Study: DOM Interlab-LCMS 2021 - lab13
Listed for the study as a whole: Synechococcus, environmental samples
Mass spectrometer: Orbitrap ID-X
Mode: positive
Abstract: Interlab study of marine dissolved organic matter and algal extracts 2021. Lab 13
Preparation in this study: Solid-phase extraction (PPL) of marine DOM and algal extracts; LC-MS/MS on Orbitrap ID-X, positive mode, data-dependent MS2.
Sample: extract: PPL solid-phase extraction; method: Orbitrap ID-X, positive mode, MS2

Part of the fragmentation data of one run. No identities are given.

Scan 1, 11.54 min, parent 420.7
m/z	Height
95.2	24
111.2	33
123.2	33
137.2	42
137.2	37
151.2	100
165.3	59
173.5	25
183.3	45
189.3	27
197.3	46
201.3	37
215.3	55
229.4	37
371.6	25
403.6	26
420.7	23
420.7	10

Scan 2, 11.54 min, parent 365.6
m/z	Height
69.1	9
81.2	10
93.2	9
95.2	10
107.2	11
109.2	14
121.2	10
137.2	8
149.2	8
173.5	7
231.4	8
273.4	8
315.5	10
333.5	8
333.5	10
365.6	100
365.7	8

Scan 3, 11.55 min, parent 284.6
m/z	Height
81.2	7
93.2	8
95.2	11
107.2	7
109.2	7
119.2	7
121.2	7
133.2	11
189.4	18
199.3	8
207.4	20
217.4	12
235.4	100
253.4	11
271.5	10
284.6	91

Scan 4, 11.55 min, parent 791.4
m/z	Height
115.2	17
117.2	100
118.2	11
158.3	7
173.5	41
175.3	86
176.3	8
233.4	33
234.4	7
291.5	17
349.6	10
447.7	6
531.2	6
643.1	6
774.3	8
775.3	14
791.0	6
791.4	29

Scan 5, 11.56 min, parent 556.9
m/z	Height
73.1	60
87.1	10
89.1	11
95.2	4
109.2	4
133.2	9
145.2	100
146.2	8
161.3	4
173.5	14
203.3	5
270.5	6
327.5	6
371.6	6
507.8	6
556.8	6
556.9	16
557.0	5

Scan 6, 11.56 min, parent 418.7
m/z	Height
81.2	30
95.2	26
109.2	23
111.2	49
121.2	25
129.2	52
135.3	28
147.2	23
149.2	17
163.3	31
183.3	41
201.3	100
213.4	26
351.6	28
369.6	25
401.6	53
418.6	29
418.7	20

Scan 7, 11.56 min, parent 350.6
m/z	Height
81.2	7
83.2	13
95.2	11
107.2	8
109.2	8
111.2	10
117.2	11
173.5	19
173.5	10
215.3	100
216.3	7
245.4	13
273.5	8
301.5	8
319.5	9
333.5	10
350.7	4

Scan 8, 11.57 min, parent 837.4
m/z	Height
95.2	8
109.2	7
173.5	9
173.5	49
239.5	7
245.5	10
263.5	10
313.6	100
314.6	33
337.6	31
338.6	11
447.8	5
539.8	10
540.8	6
576.1	23
577.1	28
593.1	8
771.1	6

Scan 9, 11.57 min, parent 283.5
m/z	Height
67.1	55
69.1	43
81.2	64
93.2	48
95.2	100
107.2	51
109.2	62
111.2	76
121.2	66
187.3	73
205.4	58
223.4	42
233.4	55
237.4	47
251.4	96
265.5	49

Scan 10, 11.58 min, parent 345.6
m/z	Height
81.2	34
85.2	21
95.2	41
107.2	30
109.2	28
121.2	21
165.2	100
173.5	19
251.4	41
278.5	33
279.5	42
287.4	20
297.5	39
310.6	32
315.5	24
315.5	22

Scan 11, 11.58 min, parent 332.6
m/z	Height
67.1	14
81.2	19
95.2	31
109.2	17
121.2	26
187.3	75
189.4	21
205.4	58
207.4	17
233.4	12
237.4	100
238.4	12
239.4	15
251.4	26
269.4	16
283.5	33
332.7	8

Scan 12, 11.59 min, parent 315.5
m/z	Height
67.1	21
81.2	34
95.2	37
107.2	15
109.2	21
119.2	10
121.2	25
187.3	55
189.4	15
205.4	42
233.4	12
237.4	46
239.4	38
251.4	20
267.5	100
315.5	14

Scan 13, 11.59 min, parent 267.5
m/z	Height
57.1	18
67.1	14
81.2	27
93.2	14
95.2	36
107.2	18
109.2	23
119.2	16
121.2	15
133.2	20
147.3	18
189.4	27
207.4	19
235.4	100
239.4	45
267.5	90

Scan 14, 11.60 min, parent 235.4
m/z	Height
55.1	2
67.1	16
81.2	19
93.2	17
95.2	27
107.2	16
109.2	16
119.2	20
123.2	29
133.2	37
137.2	31
151.3	19
189.4	44
199.3	19
207.4	28
217.4	23
235.4	100

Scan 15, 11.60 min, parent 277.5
m/z	Height
57.1	30
69.1	11
71.2	46
85.2	25
89.1	100
95.2	12
133.2	15
145.2	12
151.2	36
157.3	18
171.3	15
199.3	55
217.4	11
245.4	95
277.5	14
277.5	19

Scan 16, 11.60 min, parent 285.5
m/z	Height
95.2	7
109.2	5
119.2	6
123.2	5
133.2	12
137.2	5
147.3	5
151.3	6
189.4	23
199.3	6
207.4	16
217.4	11
235.4	100
253.4	18
267.5	6
271.5	9

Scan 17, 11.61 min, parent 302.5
m/z	Height
109.2	4
119.2	4
123.2	4
133.2	10
151.3	4
189.4	20
199.3	6
207.4	17
217.4	10
235.4	100
236.4	6
253.4	30
267.5	14
271.5	23
285.5	11
302.6	51

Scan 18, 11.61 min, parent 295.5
m/z	Height
69.1	23
81.2	15
83.2	18
95.2	31
107.2	32
109.2	73
121.2	21
123.2	19
137.2	30
149.3	100
219.4	17
235.4	52
236.4	15
263.4	79
277.5	44
295.5	42

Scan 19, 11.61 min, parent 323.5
m/z	Height
81.2	7
95.2	8
107.2	5
109.2	5
109.2	9
119.2	4
121.2	8
133.2	4
149.2	15
273.5	7
277.5	7
283.5	18
291.5	13
305.5	6
323.5	100
323.5	10

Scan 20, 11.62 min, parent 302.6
m/z	Height
95.2	5
109.2	5
123.2	6
133.2	14
151.3	5
189.4	27
199.3	5
207.4	16
217.4	12
235.4	100
236.4	14
253.4	32
267.5	15
271.5	23
285.5	10
302.6	50

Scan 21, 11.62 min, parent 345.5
m/z	Height
69.1	10
81.2	17
85.2	17
93.2	9
95.2	24
109.2	11
113.2	20
121.2	19
133.2	9
139.2	10
165.3	9
185.3	10
277.5	30
295.5	18
309.5	28
345.5	21
345.7	100

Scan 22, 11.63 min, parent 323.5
m/z	Height
81.2	17
95.2	21
107.2	15
109.2	22
121.2	22
123.2	13
135.2	12
149.2	18
163.3	13
173.5	18
233.4	12
273.5	13
283.5	79
291.5	22
323.5	100
323.5	15

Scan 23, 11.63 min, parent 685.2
m/z	Height
95.2	7
97.2	7
97.2	5
107.2	9
109.2	6
113.2	5
120.2	19
121.2	5
135.3	5
165.3	5
173.5	48
197.3	5
251.4	6
342.6	8
370.6	5
402.7	14
668.0	5
685.2	100

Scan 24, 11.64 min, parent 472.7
m/z	Height
81.2	12
93.2	10
95.2	17
107.2	17
109.2	13
121.2	21
123.2	10
133.2	14
173.5	11
396.6	14
405.6	11
422.6	10
423.7	10
440.6	19
454.7	11
455.7	14
472.7	100
472.7	16

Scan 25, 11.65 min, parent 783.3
m/z	Height
87.0	2
87.0	2
87.1	2
173.5	5
290.5	22
291.5	4
308.5	11
313.6	17
314.6	3
364.6	5
365.6	1
382.6	12
383.6	3
621.0	2
621.1	93
622.1	57
783.2	2
783.3	100

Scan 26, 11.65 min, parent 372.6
m/z	Height
81.2	20
95.1	27
95.2	21
109.2	14
109.2	22
121.2	18
137.2	16
139.2	27
259.5	18
277.5	35
287.5	20
305.5	100
306.5	19
323.5	40
337.6	26
341.5	16
355.6	24
372.7	24

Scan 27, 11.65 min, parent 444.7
m/z	Height
81.2	26
95.2	46
107.2	28
109.2	23
109.2	38
119.2	31
121.2	34
123.2	25
133.2	22
137.2	22
317.5	21
345.5	100
377.6	45
395.6	41
403.6	25
413.6	21
427.7	42
444.7	73

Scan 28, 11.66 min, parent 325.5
m/z	Height
111.2	6
115.2	3
153.2	9
181.2	5
181.3	2
191.3	6
209.3	100
210.3	8
219.3	3
237.3	90
238.4	8
251.4	3
269.4	28
270.4	3
284.5	2
293.5	11
293.5	3
325.5	9

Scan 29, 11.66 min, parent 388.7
m/z	Height
81.2	6
95.2	8
137.2	7
139.2	10
251.4	9
261.4	16
279.5	50
280.5	7
289.5	82
290.5	15
307.5	100
308.5	22
321.5	39
322.5	8
339.6	15
347.5	7
388.7	7
388.7	8

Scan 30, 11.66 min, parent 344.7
m/z	Height
81.2	3
83.2	3
93.2	2
95.2	4
109.2	4
119.2	2
121.2	3
133.2	3
245.4	2
277.5	3
285.5	3
295.5	3
295.5	3
313.5	3
313.5	4
327.5	3
344.7	100
